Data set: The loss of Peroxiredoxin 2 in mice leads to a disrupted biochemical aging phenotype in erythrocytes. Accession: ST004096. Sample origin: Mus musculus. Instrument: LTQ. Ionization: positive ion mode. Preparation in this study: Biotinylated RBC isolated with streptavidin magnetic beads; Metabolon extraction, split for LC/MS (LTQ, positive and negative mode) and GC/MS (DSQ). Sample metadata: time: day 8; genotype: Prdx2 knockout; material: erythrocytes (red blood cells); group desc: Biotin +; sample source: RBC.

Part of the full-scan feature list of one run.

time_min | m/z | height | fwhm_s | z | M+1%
5.16 | 283.2 | 1.9e6 | 2 | 1 | 15
5.16 | 228.5 | 4.7e5 | 2 | - | -
5.16 | 762.4 | 4.6e5 | 2 | 1 | 41
5.16 | 419.1 | 3.6e5 | 7 | 1 | 33
5.16 | 542.5 | 2.0e5 | 2 | 1 | 28
5.16 | 428.4 | 1.9e5 | 2 | 1 | 32
5.16 | 700.9 | 1.6e5 | 2 | - | -
5.16 | 260.1 | 1.1e5 | 2 | - | -
5.16 | 243.2 | 8.8e4 | 2 | - | -
5.17 | 246.0 | 5.3e6 | 2 | 1 | 13
5.17 | 229.2 | 1.9e6 | 2 | 1 | 16
5.17 | 277.3 | 5.6e5 | 2 | - | -
5.17 | 251.2 | 5.1e5 | 2 | 1 | 12
5.18 | 336.9 | 1.1e6 | 2 | 1 | 10
5.18 | 732.4 | 2.2e5 | 1 | 1 | 48
5.19 | 354.2 | 1.4e7 | 2 | 1 | 20
5.19 | 359.3 | 6.7e6 | 2 | 1 | 18
5.19 | 336.1 | 1.8e5 | 2 | - | -
5.19 | 776.4 | 1.0e5 | 2 | - | -
5.19 | 384.2 | 2.2e5 | 2 | - | -
5.19 | 389.4 | 2.0e5 | 2 | 1 | 35
5.20 | 324.3 | 2.4e7 | 2 | 1 | 24
5.20 | 323.6 | 3.3e6 | 2 | - | -
5.20 | 647.1 | 2.3e6 | 2 | 1 | 39
5.20 | 346.3 | 2.3e6 | 2 | 1 | 24
5.20 | 669.3 | 1.3e6 | 1 | 1 | 55
5.20 | 746.3 | 1.2e6 | 2 | 1 | 43
5.20 | 646.4 | 7.6e5 | 2 | - | -
5.20 | 668.5 | 3.5e5 | 2 | - | -
5.20 | 764.3 | 3.1e5 | 6 | 1 | 53
5.20 | 377.5 | 3.0e5 | 2 | - | -
5.20 | 345.4 | 2.8e5 | 2 | - | -
5.20 | 322.4 | 2.6e5 | 2 | - | -
5.20 | 777.9 | 2.4e5 | 2 | 1 | 69
5.20 | 340.9 | 1.8e5 | 3 | - | -
5.20 | 991.6 | 1.1e5 | 2 | - | -
5.20 | 341.9 | 9.8e4 | 1 | - | -
5.21 | 739.9 | 2.0e5 | 2 | 1 | 35
5.21 | 375.3 | 1.6e5 | 4 | - | -
5.21 | 378.0 | 1.0e5 | 3 | - | -
5.23 | 760.4 | 1.6e5 | 2 | 1 | 34
5.24 | 297.3 | 1.9e5 | 2 | 1 | 21
5.24 | 243.2 | 1.6e5 | 2 | - | -
5.24 | 367.3 | 1.6e5 | 2 | - | -
5.24 | 292.0 | 1.6e5 | 2 | - | -
5.25 | 260.1 | 4.2e5 | 2 | 1 | 20
5.25 | 774.3 | 1.6e5 | 2 | 1 | 47
5.25 | 258.1 | 1.1e5 | 2 | - | -
5.25 | 362.2 | 1.1e5 | 2 | - | -
5.25 | 291.4 | 8.9e4 | 2 | - | -
5.25 | 774.5 | 2.6e5 | 3 | 1 | 29
5.27 | 445.4 | 1.8e5 | 5 | 1 | 33
5.27 | 272.2 | 1.1e5 | 2 | - | -
5.27 | 454.0 | 9.2e4 | 4 | - | -
5.27 | 423.1 | 3.6e5 | 5 | 1 | 36
5.27 | 439.3 | 1.6e5 | 4 | - | -
5.27 | 858.5 | 1.5e5 | 6 | - | -
5.28 | 329.8 | 9.0e5 | 2 | 1 | 16
5.28 | 322.4 | 2.0e5 | 2 | - | -
5.28 | 335.3 | 1.9e5 | 2 | - | -
5.28 | 313.1 | 1.9e5 | 2 | 1 | 23
5.28 | 372.0 | 1.6e5 | 2 | 1 | 31
5.28 | 856.4 | 1.2e5 | 4 | - | -
5.28 | 811.9 | 1.1e5 | 5 | - | -
5.29 | 481.8 | 9.7e4 | 4 | 1 | 43
5.29 | 863.1 | 2.5e5 | 4 | 1 | 53
5.29 | 852.4 | 1.2e5 | 4 | - | -
5.29 | 856.8 | 9.8e4 | 3 | - | -
5.29 | 482.1 | 9.5e4 | 4 | 1 | 44
5.29 | 290.2 | 9.5e4 | 2 | - | -
5.29 | 422.4 | 8.9e4 | 4 | - | -
5.30 | 419.1 | 1.1e6 | 5 | 1 | 27
5.30 | 279.1 | 8.4e5 | 2 | 1 | 20
5.30 | 859.1 | 4.8e5 | 3 | 1 | 45
5.30 | 435.3 | 3.5e5 | 4 | - | -
5.30 | 441.3 | 3.3e5 | 5 | 1 | 34
5.30 | 301.2 | 2.3e5 | 2 | - | -
5.30 | 338.0 | 2.0e5 | 2 | 1 | 28
5.30 | 418.5 | 1.7e5 | 7 | - | -
5.30 | 857.4 | 1.6e5 | 4 | - | -
5.30 | 718.9 | 1.6e5 | 2 | 1 | 36
5.30 | 434.4 | 1.5e5 | 5 | - | -
5.30 | 811.3 | 1.2e5 | 7 | - | -
5.30 | 440.1 | 9.8e4 | 8 | - | -
5.30 | 435.9 | 3.1e5 | 4 | 1 | 22
5.30 | 477.9 | 2.7e5 | 5 | 1 | 30
5.30 | 862.4 | 1.4e5 | 4 | - | -
5.30 | 856.0 | 1.0e5 | 4 | - | -
5.31 | 274.0 | 6.3e5 | 2 | 1 | 20
5.31 | 257.2 | 2.7e5 | 2 | - | -
5.31 | 399.2 | 2.6e5 | 2 | - | -
5.31 | 311.3 | 2.1e5 | 2 | 1 | 28
5.31 | 853.4 | 2.0e5 | 4 | - | -
5.31 | 306.0 | 1.5e5 | 2 | - | -
5.31 | 386.2 | 9.3e4 | 3 | - | -
5.31 | 256.3 | 9.2e4 | 2 | - | -
5.32 | 835.0 | 1.4e5 | 6 | 1 | 68
5.32 | 729.0 | 8.8e4 | 4 | 1 | 50
5.33 | 434.2 | 1.5e5 | 2 | - | -
5.33 | 200.1 | 9.8e4 | 2 | - | -
